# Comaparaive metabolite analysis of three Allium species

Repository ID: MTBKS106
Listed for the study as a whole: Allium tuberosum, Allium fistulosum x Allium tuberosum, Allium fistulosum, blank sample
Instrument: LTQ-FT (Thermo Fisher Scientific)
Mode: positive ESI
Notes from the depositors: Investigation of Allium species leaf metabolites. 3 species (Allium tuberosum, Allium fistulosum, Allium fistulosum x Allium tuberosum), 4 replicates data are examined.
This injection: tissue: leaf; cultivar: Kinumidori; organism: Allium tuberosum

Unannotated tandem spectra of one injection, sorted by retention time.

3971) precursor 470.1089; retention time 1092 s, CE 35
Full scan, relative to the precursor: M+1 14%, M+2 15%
      mass        int
=====================
   380.038        100
   340.886         87
   251.060         80
   306.127         14
   177.160         11
   451.819          6
   339.078          5
   395.093          5
   211.119          4
   282.977          3
   305.240          3
   395.936          2
   411.898          2

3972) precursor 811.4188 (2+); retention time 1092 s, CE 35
      mass        int
=====================
   736.587        100
   680.064         47
   788.063         16
  1164.518         16
   737.490         15
   722.626         14
   680.980         10
  1165.550         10
   665.825          8
  1065.533          8
  1221.607          7
   666.584          7
   801.938          7
   793.663          6
   727.841          5
  1222.566          4
  1166.668          4
   792.826          4

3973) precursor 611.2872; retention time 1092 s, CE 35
      mass        int
=====================
   449.219        100
   398.238         94
   397.236         48
   448.163         44
   578.310         32
   450.235         26
   399.310         21
   195.048         13
   437.134         12
   579.355         12
   366.257         12
   369.223         11
   365.188          6
   368.118          6
   196.122          6
   436.138          6
   237.192          5
   593.204          5

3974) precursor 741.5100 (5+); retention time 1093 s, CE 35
      mass        int
=====================
   728.812        100
   898.260         88
   885.893         79
   893.748         67
   723.526         50
   908.777         49
   883.618         45
   889.612         38
   898.890         31
   901.646         30
   894.419         28
   887.389         28
   879.093         27
   726.953         26
   899.992         25
   900.903         23
   708.911         22
   881.635         22

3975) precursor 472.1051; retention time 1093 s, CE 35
      mass        int
=====================
   382.086        100
   343.060         96
   253.184         59
   380.108         44
   251.028         34
   381.305         24
   342.138         21
   252.272         15
   454.219         15
   305.978         12
   177.060         10
   341.066          9
   308.177          7
   397.065          7
   285.085          6
   307.034          5
   453.067          4
   413.994          4

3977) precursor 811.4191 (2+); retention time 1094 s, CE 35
      mass        int
=====================
   736.611        100
   679.869         26
   680.555         23
   737.464         19
   788.189         17
  1164.585         16
   666.092         12
  1165.603         10
   723.037          9
  1065.485          8
   793.577          7
   727.741          5
   722.326          5
  1221.583          5
  1222.568          4
  1066.498          4
   789.124          4
   681.460          4

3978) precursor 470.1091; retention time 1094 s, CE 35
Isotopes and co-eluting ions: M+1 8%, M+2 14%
      mass        int
=====================
   380.109        100
   340.876         78
   251.034         75
   306.111         14
   177.040          9
   395.009          4
   211.072          4
   339.075          4
   452.153          4
   412.101          3
   282.973          3

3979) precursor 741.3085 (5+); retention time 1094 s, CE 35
      mass        int
=====================
   898.245        100
   885.995         84
   728.927         81
   893.809         71
   901.409         59
   726.975         51
   725.276         47
   885.232         43
   908.726         39
   887.033         38
   881.097         32
   896.884         29
   904.160         29
   883.132         28
   889.727         23
   728.306         23
   879.188         19
   876.077         19

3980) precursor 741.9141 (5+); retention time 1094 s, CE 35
      mass        int
=====================
   729.117        100
   886.172         84
   898.542         55
   897.637         52
   893.756         50
   726.994         48
   901.332         47
   908.898         43
   883.474         34
   725.194         33
   723.810         33
   881.784         32
   889.573         30
   884.610         27
   881.029         25
   894.571         24
   728.163         23
   896.484         23

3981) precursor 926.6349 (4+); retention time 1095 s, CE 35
      mass        int
=====================
  1137.381        100
  1197.210         86
   898.414         75
   889.557         75
   893.732         74
   910.652         73
  1177.771         64
   886.607         59
   913.002         52
  1136.610         51
  1191.642         46
  1130.939         43
  1127.874         40
   906.429         36
  1190.865         35
   911.414         31
   885.105         31
  1201.353         30

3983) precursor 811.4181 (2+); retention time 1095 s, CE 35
      mass        int
=====================
   736.404        100
   737.066         82
   680.066         75
   788.070         25
  1164.466         23
   722.632         19
  1165.580         16
   680.982         14
  1065.506         13
   666.533         12
   665.842         12
   801.730         11
   793.573         11
  1221.537          9
  1222.629          8
   789.056          7
  1066.466          7
   727.717          7

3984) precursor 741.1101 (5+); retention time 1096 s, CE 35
      mass        int
=====================
   898.250        100
   728.847         98
   901.447         93
   885.595         76
   908.893         70
   893.869         63
   886.263         57
   904.159         54
   881.305         53
   725.292         39
   897.024         38
   723.760         36
   853.108         30
   883.418         28
   894.718         28
   889.309         28
   727.250         27
   882.408         26

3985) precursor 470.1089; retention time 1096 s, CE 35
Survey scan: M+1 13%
      mass        int
=====================
   380.030        100
   340.869         89
   250.998         79
   305.956         20
   177.015         10
   452.073          9
   395.040          6
   283.097          5
   211.088          4
   412.022          4
   338.964          4
   451.005          3
   308.225          3

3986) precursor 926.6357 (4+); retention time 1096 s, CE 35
      mass        int
=====================
  1137.132        100
  1191.370         95
  1197.173         88
  1197.949         66
   889.584         62
   893.366         60
  1178.008         54
   911.270         53
  1130.671         50
   897.878         48
   898.496         48
   886.817         44
   888.876         40
   894.345         39
   910.583         39
   884.807         38
  1177.033         36
  1136.428         35

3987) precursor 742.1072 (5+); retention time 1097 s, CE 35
      mass        int
=====================
   898.534        100
   728.791         76
   885.870         68
   893.819         60
   901.267         43
   881.412         40
   727.222         40
   908.773         38
   886.710         35
   883.302         35
   894.781         33
   885.135         32
   889.924         28
   902.036         25
   896.987         25
   904.134         22
   723.417         21
   730.660         21

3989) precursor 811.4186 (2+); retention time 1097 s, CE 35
      mass        int
=====================
   737.043        100
   736.329         87
   680.094         83
   788.106         31
  1164.578         25
   722.603         15
   680.987         15
   793.194         15
   666.543         14
  1165.557         13
   665.784         12
  1221.614         12
   801.699         10
  1065.528         10
  1222.598          9
   794.077          8
   737.971          8
   994.419          7

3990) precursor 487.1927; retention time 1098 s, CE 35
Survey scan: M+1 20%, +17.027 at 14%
      mass        int
=====================
   325.177        100
   441.016         15
   469.093          9
   307.147          4
   381.082          3
   397.138          2
   468.207          2

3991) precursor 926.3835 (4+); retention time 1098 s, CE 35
      mass        int
=====================
  1137.100        100
   893.719         66
  1197.197         58
  1177.553         50
   910.773         50
   898.035         44
   886.800         38
  1122.355         28
   882.285         28
   889.014         27
   903.976         24
   889.666         24
   908.529         22
   913.072         22
  1171.383         20
  1197.916         20
  1191.712         19
  1130.957         19

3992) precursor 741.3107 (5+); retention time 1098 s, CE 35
      mass        int
=====================
   728.858        100
   898.414         76
   885.714         62
   893.892         60
   908.837         45
   889.489         39
   725.321         37
   883.604         34
   881.204         34
   886.498         33
   727.200         32
   723.505         29
   901.099         28
   901.770         24
   879.421         21
   890.734         19
   897.723         19
   730.641         18

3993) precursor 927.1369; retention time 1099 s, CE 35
      mass        int
=====================
   893.741        100
   898.377         82
   882.349         79
   889.374         74
   886.754         49
   910.437         49
   915.079         46
   908.451         45
   887.531         44
   911.247         43
   541.125         37
   878.883         36
   903.895         35
   899.468         33
   913.069         30
   885.867         28
   876.314         28
   907.078         28

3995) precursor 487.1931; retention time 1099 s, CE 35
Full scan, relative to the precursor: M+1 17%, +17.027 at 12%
      mass        int
=====================
   325.115        100
   469.124          5
   307.095          4
   441.079          3

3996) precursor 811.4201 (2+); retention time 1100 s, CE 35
      mass        int
=====================
   737.011        100
   736.326         87
   680.080         81
   788.101         32
  1164.532         26
  1165.576         18
   722.618         18
   665.783         14
   681.001         14
   666.521         13
  1221.594         12
   793.228         11
  1065.500         11
   801.670         10
  1066.512          8
   994.393          8
   794.183          8
   789.125          7

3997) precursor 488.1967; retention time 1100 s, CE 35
      mass        int
=====================
   326.255        100
   308.110         96
   179.117         71
   325.264         51
   470.084         48
   406.896         18
   441.978         17
   162.060         15
   478.956         15
   457.872          9
   423.864          8
   382.157          8
   359.068          7
   413.221          7
   441.282          6
   401.091          6
   452.304          6
   464.240          6

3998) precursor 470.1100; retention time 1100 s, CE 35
      mass        int
=====================
   340.992        100
   380.053         87
   251.058         78
   306.153         22
   177.013         13
   452.165          7
   395.102          6
   412.124          5
   308.235          4
   283.030          4
   211.029          4
   339.101          4

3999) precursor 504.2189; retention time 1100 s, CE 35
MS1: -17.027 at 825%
      mass        int
=====================
   486.048        100
   486.859         45
   494.921         27
   466.917         21
   414.010         21
   460.233         20
   459.250         18
   325.232         17
   488.288         13
   342.231         13
   324.150         10
   384.203         10
   271.002          9
   340.753          8
   439.333          8
   420.796          8
   424.983          8
   381.106          7

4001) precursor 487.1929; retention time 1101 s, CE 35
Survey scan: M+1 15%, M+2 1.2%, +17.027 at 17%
      mass        int
=====================
   325.186        100
   307.150          5
   406.149          3
   263.264          3
   468.679          2

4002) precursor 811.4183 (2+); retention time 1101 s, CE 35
      mass        int
=====================
   736.547        100
   679.833         26
   680.628         26
   737.490         16
  1164.525         15
   722.734         14
   788.566         13
   666.113         12
  1165.576          9
   787.807          9
  1065.471          7
  1221.555          6
   793.997          5
   801.743          5
   793.165          5
  1222.587          5
   994.497          4
   727.722          4

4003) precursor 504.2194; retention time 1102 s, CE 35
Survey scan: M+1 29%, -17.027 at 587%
      mass        int
=====================
   486.178        100
   487.139         58
   341.950         23
   325.222         21
   494.854         18
   410.342         17
   476.087         17
   384.399         16
   423.252         15
   422.279         14
   467.034         14
   481.370         14
   477.348         13
   428.902         13
   403.075         13
   468.158         13
   406.276         12
   495.869         12

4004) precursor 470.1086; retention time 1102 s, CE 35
      mass        int
=====================
   380.076        100
   340.940         94
   251.064         79
   306.010         27
   177.126         17
   395.026          6
   283.047          6
   412.039          5
   210.989          4
   452.178          4
   451.403          3
   339.087          3
   396.012          2

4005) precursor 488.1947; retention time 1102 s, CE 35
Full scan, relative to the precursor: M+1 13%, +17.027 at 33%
      mass        int
=====================
   308.036        100
   326.119         91
   470.267         78
   178.982         54
   263.118         50
   325.171         46
   441.938         39
   162.042         25
   444.516         23
   449.987         22
   398.112         22
   479.438         22
   263.787         21
   407.319         16
   472.907         16
   399.175         16
   446.900         16
   413.363         14

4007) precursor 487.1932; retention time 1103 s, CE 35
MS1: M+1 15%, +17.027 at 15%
      mass        int
=====================
   325.166        100
   307.126          4
   469.311          3
   398.153          3
   366.307          2

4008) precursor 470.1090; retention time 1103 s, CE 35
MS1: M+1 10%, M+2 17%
      mass        int
=====================
   380.048        100
   340.991         94
   251.087         77
   306.044         19
   177.002         12
   412.002          5
   395.058          5
   283.073          4
   339.070          4
   211.034          4
   452.237          3
   305.246          2
   396.080          2

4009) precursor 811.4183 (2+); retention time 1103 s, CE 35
      mass        int
=====================
   736.604        100
   680.124         49
   788.109         19
  1164.584         17
   737.549         14
   722.669         14
   666.068         13
  1165.542         11
   681.148         10
  1065.462          9
  1221.602          8
   793.236          8
   727.968          7
   801.673          6
   789.038          5
  1222.668          4
  1166.688          4
  1066.490          4

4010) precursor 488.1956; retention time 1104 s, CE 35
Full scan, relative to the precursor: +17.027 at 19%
      mass        int
=====================
   326.195        100
   470.014         99
   308.063         57
   441.977         53
   179.108         42
   325.132         39
   479.058         23
   260.096         21
   406.326         21
   452.152         18
   456.164         18
   366.237         17
   407.232         17
   380.690         17
   472.884         16
   366.984         16
   399.203         16
   147.155         15

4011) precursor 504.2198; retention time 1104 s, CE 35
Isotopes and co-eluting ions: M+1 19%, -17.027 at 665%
      mass        int
=====================
   486.143        100
   342.238         31
   282.144         18
   487.002         16
   400.132         15
   489.341         14
   414.262         13
   442.034         12
   457.966         11
   468.171         11
   460.231         11
   429.334         10
   330.194         10
   383.228          9
   374.124          9
   338.845          9
   491.839          8
   397.348          8

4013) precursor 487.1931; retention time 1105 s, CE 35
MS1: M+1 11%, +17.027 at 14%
      mass        int
=====================
   325.085        100
   469.031         10
   398.170          9
   366.166          7
   440.997          5
   307.268          5

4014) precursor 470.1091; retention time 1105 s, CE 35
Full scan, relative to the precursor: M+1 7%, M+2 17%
      mass        int
=====================
   380.076        100
   340.924         90
   251.047         74
   306.013         22
   177.086         11
   394.975          7
   451.936          5
   211.022          4
   412.129          4
   282.981          3
   339.123          2

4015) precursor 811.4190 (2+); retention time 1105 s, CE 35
      mass        int
=====================
   737.040        100
   736.297         98
   680.069         85
   788.066         37
  1164.467         29
   722.631         23
  1165.578         17
   680.929         15
   666.531         15
   665.799         13
   793.272         13
  1221.660         13
  1065.553         12
   801.678          9
  1222.629          8
   788.969          7
   727.730          7
   994.416          7

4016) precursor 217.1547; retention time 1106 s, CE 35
      mass        int
=====================
   200.110        100
    88.165         35
   171.169         10
    71.139          2

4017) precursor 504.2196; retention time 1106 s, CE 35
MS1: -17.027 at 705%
      mass        int
=====================
   486.072        100
   457.757         26
   460.157         25
   442.322         17
   342.012         15
   487.093         14
   488.709         12
   416.037         11
   284.919         11
   364.711         10
   253.904         10
   359.238         10
   492.802          9
   307.268          9
   382.812          8
   470.789          8
   419.235          7
   459.263          7

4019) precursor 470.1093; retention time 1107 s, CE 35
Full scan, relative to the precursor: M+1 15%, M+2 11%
      mass        int
=====================
   380.021        100
   251.108         72
   340.906         72
   306.171         10
   177.085         10
   395.109          7
   211.011          4
   452.046          3
   412.084          3
   283.090          2

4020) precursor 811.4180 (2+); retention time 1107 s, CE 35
      mass        int
=====================
   736.594        100
   680.121         44
  1164.541         16
   737.553         14
   722.610         13
   666.140         12
   788.617         12
   787.861         11
  1165.600         10
   681.136         10
  1221.573          6
  1065.418          6
   793.203          5
   794.088          4
   801.757          4
  1066.505          4
  1222.573          4
   728.080          3

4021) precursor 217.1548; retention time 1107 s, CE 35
      mass        int
=====================
   200.149        100
    88.073         33
   171.218          8

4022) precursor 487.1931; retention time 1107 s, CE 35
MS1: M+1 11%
      mass        int
=====================
   325.176        100
   440.961         94
   366.203         65
   469.108         53
   422.940         33
   398.159         32
   468.489         17
   207.152         11
   380.115         10
   455.981          8
   471.067          8
   348.201          7
   477.811          7
   399.283          7
   424.243          7
   400.430          6
   451.002          6
   463.388          5

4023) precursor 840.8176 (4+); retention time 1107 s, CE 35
      mass        int
=====================
   824.899        100
  1039.074         98
  1077.039         71
  1087.879         69
   829.081         52
  1039.945         46
  1082.749         46
  1088.670         43
   827.375         39
   808.236         39
  1033.536         33
  1032.892         29
   812.213         27
  1081.972         27
  1076.214         26
   822.969         26
  1070.860         24
   820.613         21

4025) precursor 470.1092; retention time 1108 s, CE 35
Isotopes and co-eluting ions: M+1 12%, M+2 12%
      mass        int
=====================
   380.074        100
   340.910         67
   251.133         60
   306.181         11
   177.011          8
   394.957          4
   452.003          4
   211.045          3
   283.070          3
   412.036          3

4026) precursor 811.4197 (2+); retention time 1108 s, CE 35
      mass        int
=====================
   736.610        100
   680.079         50
   788.151         17
  1164.581         14
   722.648         14
   737.531         14
   681.034         13
  1165.580         12
   666.077         10
  1065.500          7
  1221.598          6
   801.679          6
   793.723          5
   727.935          5
  1066.607          4
   789.095          3
  1166.617          3
   994.513          3

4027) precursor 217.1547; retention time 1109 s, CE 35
      mass        int
=====================
   200.126        100
    88.079         33
   171.185          8

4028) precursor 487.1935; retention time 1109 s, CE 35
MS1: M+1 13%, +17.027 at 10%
      mass        int
=====================
   440.956        100
   468.961         91
   366.193         55
   398.162         40
   325.124         33
   423.008         28
   207.134         10
   348.180          8
   472.005          6
   397.418          6
   399.087          6
   470.198          6
   424.709          5
   380.094          4
   445.846          4
   265.091          4
   405.153          4
   307.163          3

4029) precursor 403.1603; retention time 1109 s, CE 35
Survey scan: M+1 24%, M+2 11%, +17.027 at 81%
      mass        int
=====================
   385.197        100
   283.046         30
   329.035         25
   359.284         19
   374.959         15
   357.112         14
   312.950         14
   372.962         10
   222.934         10
   387.181         10
   289.091          9
   394.215          9
   240.995          8
   345.084          8
   372.276          7
   341.259          6
   366.994          5
   300.971          5

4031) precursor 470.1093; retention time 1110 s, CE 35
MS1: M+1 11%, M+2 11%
      mass        int
=====================
   380.059        100
   340.901         74
   251.032         71
   305.960         16
   177.147          9
   395.092          6
   211.057          5
   283.154          4
   452.183          3
   339.195          3
   412.115          2

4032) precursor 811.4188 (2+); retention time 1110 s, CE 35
      mass        int
=====================
   736.338        100
   680.098         79
   736.942         77
   737.633         31
  1164.597         31
   722.691         26
   788.609         26
  1165.594         21
   666.123         17
   681.027         17
   787.860         16
  1065.487         13
   793.242         13
  1066.526         10
   801.767         10
   794.138          9
  1222.650          9
  1221.547          8

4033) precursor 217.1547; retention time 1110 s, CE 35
      mass        int
=====================
   200.106        100
    88.159         34
   171.193          8

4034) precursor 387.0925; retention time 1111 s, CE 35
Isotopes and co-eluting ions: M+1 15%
      mass        int
=====================
   372.051        100
   369.021         79
   353.960         78
   351.075         78
   355.897         49
   343.215         47
   371.216         33
   368.276         21
   338.889         16
   353.003         13
   177.077         13
   207.055         13
   339.962         12
   225.155         12
   257.263         12
   341.129         11
   258.157          8
   357.006          7

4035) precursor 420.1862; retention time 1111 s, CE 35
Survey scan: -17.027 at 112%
      mass        int
=====================
   294.941        100
   408.041         65
   396.148         47
   259.046         45
   215.117         26
   410.985         26
   374.053         23
   240.966         17
   345.019         16
   253.040         15
   288.252         15
   217.106         15
   382.405         15
   205.069         14
   140.183         14
   402.691         12
   276.910         12
   403.990         11

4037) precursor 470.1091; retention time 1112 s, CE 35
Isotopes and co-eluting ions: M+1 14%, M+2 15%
      mass        int
=====================
   380.010        100
   340.907         79
   251.096         72
   306.034         20
   177.191          8
   394.958          5
   282.997          4
   452.011          4
   211.098          4
   412.071          2

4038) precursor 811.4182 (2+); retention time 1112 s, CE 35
      mass        int
=====================
   737.080        100
   736.318         73
   680.116         63
  1164.505         23
   666.056         17
   722.644         17
   787.921         17
  1165.554         16
   788.663         14
   680.934         13
   793.280         11
  1065.395         10
  1221.583          9
   801.646          8
  1066.450          6
  1166.565          6
  1222.625          6
   794.040          6

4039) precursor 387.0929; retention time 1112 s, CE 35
      mass        int
=====================
   371.898        100
   351.046         81
   354.040         67
   368.989         66
   343.105         48
   355.905         46
   368.383         29
   371.187         19
   177.180         14
   340.037         13
   339.004         12
   352.937         12
   207.048         11
   225.173         11
   341.073          9
   355.172          8
   258.096          8
   349.835          7

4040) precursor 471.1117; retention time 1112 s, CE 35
      mass        int
=====================
   381.091        100
   341.939         69
   251.071         43
   252.145         42
   340.918         33
   380.095         25
   307.009         16
   306.006         11
   453.076         10
   177.088          8
   396.017          6
   178.028          5
   413.037          4
   211.082          3
   395.070          2
   283.006          2

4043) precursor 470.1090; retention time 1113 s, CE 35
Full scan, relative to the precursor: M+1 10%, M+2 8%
      mass        int
=====================
   380.097        100
   340.944         93
   251.069         78
   306.147         19
   177.061         14
   395.095          6
   283.089          5
   211.063          5
   452.077          4
   411.979          3
   338.989          3
   395.951          2
